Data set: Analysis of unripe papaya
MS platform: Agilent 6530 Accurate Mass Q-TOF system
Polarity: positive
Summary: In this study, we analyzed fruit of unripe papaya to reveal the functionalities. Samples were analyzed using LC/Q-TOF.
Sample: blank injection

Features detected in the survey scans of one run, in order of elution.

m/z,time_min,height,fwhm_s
176.027,7.14,1.9e3,11
116.978,7.16,1.5e3,3
99.968,7.16,1.3e3,9
175.017,7.18,1.7e3,18
191.954,7.18,1.7e3,4
186.962,7.19,2.0e3,8
100.936,7.19,1.6e3,3
156.970,7.19,1.5e3,9
131.931,7.20,1.9e3,33
116.978,7.22,1.4e3,2
77.502,7.22,1.3e3,19
130.006,7.23,1.2e3,20
112.958,7.24,2.4e3,53
116.981,7.25,1.4e3,6
100.936,7.26,1.7e3,13
102.013,7.27,1.5e3,73
186.960,7.28,2.0e3,2
694.142,7.29,1.3e3,4
154.965,7.31,1.3e3,2
959.964,7.32,2.4e3,18
191.954,7.32,1.7e3,10
114.982,7.33,2.2e3,51
139.965,7.33,1.9e3,21
175.017,7.33,1.5e3,5
191.956,7.35,1.4e3,2
159.972,7.36,1.4e3,2
126.966,7.37,1.3e3,11
154.967,7.37,1.2e3,3
172.974,7.38,2.1e3,5
142.053,7.38,1.3e3,5
204.985,7.39,1.3e3,16
156.973,7.40,1.4e3,9
143.033,7.40,1.4e3,22
191.957,7.40,1.6e3,3
116.980,7.42,1.7e3,6
121.138,7.43,1.9e3,12
175.016,7.43,1.6e3,34
176.028,7.44,1.9e3,14
59.050,7.45,1.6e3,2
98.974,7.45,1.4e3,9
172.974,7.46,2.0e3,19
142.053,7.46,1.2e3,6
109.945,7.46,1.4e3,32
191.954,7.47,1.7e3,6
100.932,7.48,1.5e3,2
176.025,7.49,1.6e3,2
100.935,7.50,1.6e3,3
159.972,7.53,1.8e3,4
143.960,7.53,1.4e3,22
191.957,7.53,1.3e3,4
249.994,7.55,2.2e3,5
139.966,7.55,1.9e3,15
156.970,7.55,1.6e3,8
116.053,7.56,1.2e3,8
186.960,7.57,1.6e3,3
77.502,7.59,1.4e3,16
154.967,7.62,1.3e3,14
283.260,7.62,1.3e3,2
143.958,7.63,1.4e3,2
175.019,7.64,1.5e3,2
159.972,7.65,1.4e3,3
112.957,7.65,2.4e3,11
176.026,7.67,1.5e3,6
126.965,7.67,1.2e3,6
116.979,7.67,1.7e3,17
154.966,7.69,1.4e3,5
283.262,7.69,1.3e3,1
133.068,7.70,2.2e3,9
139.968,7.70,1.9e3,2
159.968,7.70,1.5e3,16
186.961,7.70,2.2e3,13
139.964,7.71,1.9e3,5
99.968,7.71,1.3e3,40
77.502,7.73,1.4e3,17
204.986,7.74,1.4e3,11
142.053,7.74,1.3e3,15
129.970,7.75,1.5e3,17
131.932,7.76,1.5e3,4
121.138,7.77,1.8e3,6
189.975,7.78,1.3e3,4
156.971,7.78,1.6e3,19
156.973,7.79,1.3e3,2
130.926,7.79,1.2e3,10
172.974,7.79,1.9e3,9
139.969,7.79,1.5e3,3
193.046,7.79,1.2e3,14
116.981,7.80,1.3e3,5
159.968,7.81,1.6e3,13
143.960,7.82,1.6e3,20
116.978,7.82,1.6e3,2
100.934,7.83,1.8e3,3
176.028,7.84,1.9e3,15
186.964,7.85,1.6e3,3
149.042,7.85,1.7e3,2
172.976,7.85,1.6e3,3
112.959,7.86,1.8e3,8
116.979,7.87,1.9e3,6
139.965,7.87,1.8e3,7
175.017,7.88,1.6e3,25
186.964,7.90,1.9e3,1
114.982,7.91,2.0e3,21
186.960,7.91,1.9e3,3
109.944,7.91,1.4e3,26
98.971,7.93,1.4e3,1
186.964,7.94,1.6e3,2
130.926,7.95,1.2e3,17
142.052,7.96,1.2e3,5
100.937,7.97,1.5e3,9
172.972,7.99,1.7e3,5
204.983,7.99,1.3e3,6
694.138,7.99,1.2e3,14
186.961,8.00,2.0e3,4
172.975,8.00,1.6e3,7
116.978,8.00,1.4e3,4
156.968,8.02,1.5e3,1
100.938,8.02,1.5e3,3
186.960,8.04,2.0e3,4
156.971,8.04,1.4e3,2
131.930,8.05,1.8e3,26
99.927,8.06,1.4e3,8
149.044,8.07,2.3e3,30
199.999,8.08,2.5e3,50
143.960,8.08,1.5e3,7
116.982,8.08,1.5e3,3
116.053,8.08,1.4e3,39
114.982,8.08,2.0e3,7
191.955,8.08,1.8e3,40
176.027,8.08,1.8e3,11
116.978,8.08,1.7e3,3
959.965,8.09,2.1e3,22
98.975,8.09,1.3e3,8
201.009,8.09,1.2e3,1
114.984,8.10,2.3e3,2
143.033,8.11,1.3e3,3
156.970,8.11,1.4e3,2
159.966,8.11,1.3e3,3
126.964,8.12,1.4e3,4
159.968,8.12,1.4e3,11
98.976,8.13,1.3e3,1
142.963,8.13,2.1e3,4
124.962,8.13,1.3e3,11
189.971,8.13,1.2e3,2
114.982,8.14,2.1e3,14
135.004,8.14,1.3e3,4
154.966,8.14,1.5e3,15
100.937,8.15,1.3e3,2
133.069,8.15,1.2e3,3
139.966,8.16,2.1e3,31
116.981,8.16,1.6e3,3
143.960,8.16,1.4e3,11
186.961,8.17,2.0e3,4
142.961,8.17,1.8e3,2
154.969,8.19,1.3e3,1
133.066,8.19,1.3e3,2
142.964,8.19,2.2e3,4
99.927,8.19,1.5e3,23
133.068,8.21,1.6e3,13
100.936,8.21,1.6e3,5
130.925,8.21,1.2e3,5
199.999,8.22,2.2e3,10
143.033,8.22,1.2e3,6
172.973,8.23,1.7e3,8
156.972,8.23,1.4e3,5
191.954,8.24,1.5e3,4
116.979,8.26,2.0e3,17
186.962,8.26,1.9e3,10
191.957,8.28,1.7e3,3
142.964,8.30,2.0e3,2
172.975,8.31,1.9e3,8
129.969,8.31,1.4e3,31
191.952,8.31,1.6e3,6
140.955,8.33,2.3e3,3
204.985,8.33,1.4e3,12
142.963,8.34,2.5e3,38
249.995,8.34,2.4e3,27
100.936,8.35,1.7e3,4
175.017,8.35,1.4e3,5
176.025,8.35,1.6e3,5
99.968,8.36,1.4e3,19
191.956,8.36,1.5e3,2
100.931,8.37,1.2e3,2
159.968,8.37,1.7e3,5
143.032,8.38,1.3e3,8
694.140,8.38,1.3e3,22
130.007,8.38,1.2e3,1
175.017,8.39,1.7e3,9
176.028,8.41,2.1e3,16
100.935,8.42,1.5e3,2
130.005,8.44,1.3e3,4
129.969,8.44,1.4e3,37
172.974,8.45,2.0e3,7
204.982,8.45,1.3e3,2
191.954,8.46,2.2e3,31
139.963,8.46,1.9e3,1
186.962,8.46,1.8e3,14
116.054,8.46,1.4e3,2
249.993,8.46,2.2e3,2
131.930,8.46,1.8e3,13
130.006,8.46,1.4e3,20
159.968,8.47,1.5e3,7
154.968,8.48,1.5e3,28
142.053,8.49,1.3e3,19
100.938,8.50,1.6e3,3
176.025,8.50,1.5e3,3
114.982,8.50,2.4e3,84
100.933,8.51,1.3e3,2
186.959,8.52,2.0e3,3
189.974,8.53,1.2e3,3
139.965,8.53,1.9e3,10
156.970,8.54,1.4e3,17
142.961,8.55,2.1e3,4
175.014,8.55,1.5e3,3
159.971,8.57,1.6e3,2
157.966,8.58,2.5e3,3
143.033,8.58,1.4e3,17
204.984,8.58,1.3e3,20
98.971,8.58,1.3e3,4
186.965,8.59,1.5e3,2
143.962,8.59,1.3e3,2
100.934,8.60,1.5e3,3
124.962,8.60,1.4e3,16
137.964,8.62,1.3e3,11
175.017,8.63,1.4e3,9
156.971,8.63,1.2e3,5
143.960,8.64,1.7e3,18
126.967,8.64,1.4e3,6
99.968,8.64,1.2e3,8
186.958,8.67,1.8e3,1
172.973,8.67,1.7e3,6
159.968,8.67,1.8e3,8
100.937,8.69,1.7e3,2
109.945,8.70,1.5e3,27
126.966,8.71,1.2e3,17
142.053,8.72,1.2e3,11
159.972,8.73,1.4e3,4
100.938,8.75,1.4e3,7
131.931,8.76,1.7e3,18
130.926,8.76,1.4e3,17
156.970,8.77,1.6e3,5
172.973,8.77,1.5e3,2
159.969,8.77,1.5e3,2
154.966,8.78,1.6e3,4
694.143,8.78,1.2e3,5
99.927,8.78,1.3e3,7
176.026,8.80,2.0e3,12
100.934,8.80,1.4e3,2
116.980,8.80,1.8e3,18
131.930,8.81,1.8e3,13
172.976,8.81,1.4e3,4
408.308,8.82,1.2e3,3
172.973,8.84,1.9e3,2
159.969,8.84,1.5e3,5
143.960,8.85,1.5e3,12
143.034,8.85,1.3e3,6
116.979,8.85,1.5e3,3
99.968,8.85,1.4e3,21
156.968,8.87,1.4e3,1
172.973,8.88,1.8e3,11
176.027,8.88,1.5e3,2
159.971,8.88,1.3e3,2
142.052,8.89,1.2e3,2
156.971,8.89,1.3e3,9
100.939,8.90,1.4e3,3
184.984,8.90,1.4e3,6
189.975,8.91,1.3e3,4
121.139,8.92,1.8e3,8
189.968,8.92,1.2e3,4
130.927,8.93,1.2e3,2
204.983,8.94,1.3e3,9
176.029,8.94,1.7e3,5
159.967,8.94,1.7e3,4
142.053,8.94,1.3e3,2
112.958,8.96,2.4e3,68
143.032,8.96,1.5e3,2
175.016,8.96,1.5e3,21
116.053,8.96,1.4e3,15
124.962,8.96,1.3e3,17
142.961,8.97,2.3e3,5
98.976,8.97,1.2e3,6
139.964,8.98,1.9e3,5
154.967,8.99,1.4e3,26
116.981,8.99,2.1e3,11
143.031,9.01,1.3e3,1
133.068,9.02,1.8e3,38
100.936,9.02,1.7e3,12
89.940,9.02,1.3e3,27
159.967,9.03,1.6e3,4
142.964,9.03,1.8e3,1
130.006,9.03,1.3e3,21
204.984,9.04,1.2e3,7
139.967,9.05,1.6e3,4
131.929,9.06,1.3e3,2
176.027,9.06,1.7e3,17
283.260,9.07,1.4e3,3
130.927,9.07,1.3e3,6
112.958,9.07,2.1e3,111
159.970,9.07,1.6e3,7
154.999,9.07,1.2e3,12
121.138,9.09,1.7e3,8
175.015,9.10,1.2e3,2
142.054,9.11,1.6e3,12
143.032,9.11,1.3e3,5
131.932,9.13,2.1e3,8
186.963,9.14,1.5e3,1
959.964,9.15,2.2e3,22
98.974,9.15,1.3e3,7
109.945,9.16,1.5e3,15
139.963,9.17,1.8e3,2
100.939,9.19,1.5e3,3
159.970,9.19,1.4e3,2
156.971,9.20,1.3e3,12
175.017,9.22,1.6e3,4
142.051,9.22,1.4e3,4
112.959,9.23,1.7e3,3
131.931,9.23,1.8e3,2
100.934,9.23,1.6e3,3
959.965,9.24,2.3e3,22
116.981,9.24,1.7e3,9
159.967,9.24,1.6e3,4
159.971,9.25,1.5e3,5
204.985,9.25,1.3e3,4
99.968,9.26,1.3e3,13
124.962,9.27,1.2e3,18
121.139,9.28,2.0e3,11
176.027,9.29,2.0e3,11
116.984,9.29,1.4e3,3
186.960,9.30,1.9e3,9
77.502,9.30,1.4e3,24
175.018,9.31,1.3e3,5
99.927,9.31,1.4e3,15
156.973,9.31,1.3e3,3
189.970,9.32,1.3e3,4
186.963,9.32,1.9e3,3
99.968,9.33,1.4e3,8
100.937,9.34,1.5e3,3
130.006,9.34,1.2e3,29
154.967,9.35,1.6e3,21
159.968,9.36,1.7e3,3
116.980,9.36,1.3e3,2
139.969,9.36,1.7e3,2
204.984,9.38,1.4e3,7
102.013,9.38,1.5e3,105
175.016,9.38,1.5e3,6
100.933,9.38,1.2e3,2
77.502,9.41,1.3e3,5
143.034,9.41,1.5e3,9
142.963,9.44,2.0e3,5
191.956,9.45,1.8e3,3
156.973,9.46,1.5e3,2
98.011,9.46,1.2e3,2
176.030,9.47,1.8e3,3
131.930,9.48,2.0e3,13
100.935,9.49,1.8e3,2
175.016,9.49,1.7e3,8
159.969,9.49,1.8e3,7
408.309,9.49,1.2e3,2
156.969,9.50,1.3e3,3
116.980,9.51,1.5e3,4
98.975,9.51,1.2e3,3
186.960,9.51,2.2e3,11
142.054,9.51,1.2e3,4
100.937,9.52,1.4e3,2
124.964,9.52,1.3e3,2
98.012,9.53,1.5e3,3
154.999,9.54,1.3e3,3
121.138,9.55,1.8e3,9
116.984,9.55,1.2e3,3
139.965,9.58,2.5e3,40
204.986,9.58,1.3e3,6
116.053,9.60,2.1e3,3
133.067,9.60,2.0e3,8
130.926,9.61,1.4e3,34
142.052,9.61,1.3e3,9
184.984,9.61,1.3e3,14
59.051,9.62,1.2e3,7
137.964,9.63,1.3e3,16
159.968,9.63,1.6e3,7
156.973,9.63,1.5e3,6
99.927,9.64,1.5e3,9
89.940,9.64,1.3e3,33
186.963,9.64,1.7e3,4
87.927,9.65,2.0e3,4
111.985,9.65,1.6e3,3
126.966,9.66,1.2e3,20
191.954,9.66,2.2e3,27
159.972,9.66,1.4e3,6
116.981,9.67,1.4e3,4
175.017,9.67,1.5e3,4
124.961,9.68,1.3e3,9
100.940,9.68,1.3e3,2
189.967,9.69,1.6e3,2
129.969,9.70,1.4e3,29
154.965,9.71,1.2e3,3
193.046,9.73,1.3e3,9
143.960,9.73,1.7e3,42
172.974,9.74,1.9e3,24
142.054,9.74,1.2e3,5
204.985,9.75,1.3e3,7
249.997,9.77,2.5e3,3
186.962,9.79,2.1e3,10
